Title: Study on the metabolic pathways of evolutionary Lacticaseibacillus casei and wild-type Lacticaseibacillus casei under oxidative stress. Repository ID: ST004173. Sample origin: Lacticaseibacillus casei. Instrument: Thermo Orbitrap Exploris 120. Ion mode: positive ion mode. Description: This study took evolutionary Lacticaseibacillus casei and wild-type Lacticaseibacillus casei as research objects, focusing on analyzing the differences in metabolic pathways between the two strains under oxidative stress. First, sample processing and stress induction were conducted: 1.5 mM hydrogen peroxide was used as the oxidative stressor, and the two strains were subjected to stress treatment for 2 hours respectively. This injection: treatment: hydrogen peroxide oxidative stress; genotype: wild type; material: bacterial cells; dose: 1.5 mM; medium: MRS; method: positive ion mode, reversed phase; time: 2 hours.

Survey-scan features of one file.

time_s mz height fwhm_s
187 834.395 2.0e6 2
188 433.209 1.1e7 1
188 304.187 9.0e6 2
188 332.182 8.5e6 4
188 512.283 5.4e6 2
188 171.113 3.7e6 2
188 244.657 3.6e6 2
188 374.229 2.3e6 1
188 703.655 2.1e6 3
188 419.210 2.1e6 3
188 143.073 2.0e6 1
188 132.081 2.0e6 1
188 322.176 1.2e7 2
188 206.095 8.8e6 1
188 290.171 8.0e6 2
188 677.326 7.2e6 2
188 242.175 6.3e6 1
188 710.862 5.7e6 2
188 251.665 5.5e6 2
188 409.187 5.4e6 1
188 506.298 3.5e6 2
188 170.060 3.4e6 2
188 375.224 3.4e6 2
188 144.081 3.3e6 2
188 159.092 3.1e6 2
188 512.241 3.0e6 2
188 316.197 2.8e6 5
188 130.065 2.8e6 2
188 336.156 2.7e6 5
188 189.069 2.7e6 2
188 485.250 2.5e6 2
188 240.654 2.4e6 6
188 562.273 2.1e6 2
188 692.331 2.0e6 4
188 945.438 6.4e6 2
188 237.123 4.2e6 2
188 746.856 3.4e6 3
188 294.145 3.0e6 3
188 463.713 2.7e6 4
188 344.228 2.5e6 2
188 366.201 2.4e6 2
188 503.746 2.2e6 2
188 634.302 2.0e6 1
189 378.182 1.2e7 4
189 343.198 9.8e6 3
189 532.257 5.7e6 2
189 616.294 4.8e6 2
189 684.273 3.3e6 2
189 420.241 3.2e6 2
189 648.815 2.9e6 2
189 380.182 2.6e6 3
189 267.134 2.4e6 2
189 658.812 2.4e6 2
189 703.990 2.2e6 3
189 445.249 2.0e6 3
189 428.159 2.0e6 1
189 755.358 1.4e7 3
189 253.118 5.9e6 2
189 242.150 3.3e6 2
189 480.200 3.2e6 1
189 776.700 3.1e6 2
189 428.250 1.2e7 2
189 764.364 7.1e6 3
189 674.801 4.6e6 2
189 201.045 4.5e6 2
189 942.912 4.3e6 1
189 472.277 3.7e6 2
189 675.802 3.2e6 2
189 202.032 3.0e6 1
189 837.374 2.7e6 2
189 451.241 2.5e6 2
189 967.488 2.5e6 2
189 569.289 2.2e6 3
189 319.170 2.1e6 1
189 857.402 2.0e6 5
189 584.304 1.4e7 3
189 594.245 1.2e7 2
189 540.794 1.1e7 2
189 591.275 4.9e6 3
189 461.261 3.8e6 2
189 759.367 2.2e6 3
189 772.357 2.0e6 3
190 351.243 1.2e7 1
190 546.770 1.1e7 3
190 265.196 8.8e6 3
190 484.246 7.9e6 2
190 411.236 6.5e6 2
190 208.647 5.7e6 2
190 390.187 5.6e6 2
190 498.244 4.8e6 3
190 514.281 4.7e6 3
190 459.245 4.5e6 2
190 607.297 4.4e6 3
190 318.202 3.9e6 2
190 794.380 3.7e6 2
190 782.373 3.7e6 2
190 293.191 3.4e6 2
190 532.758 3.3e6 2
190 338.135 3.3e6 2
190 671.334 2.9e6 3
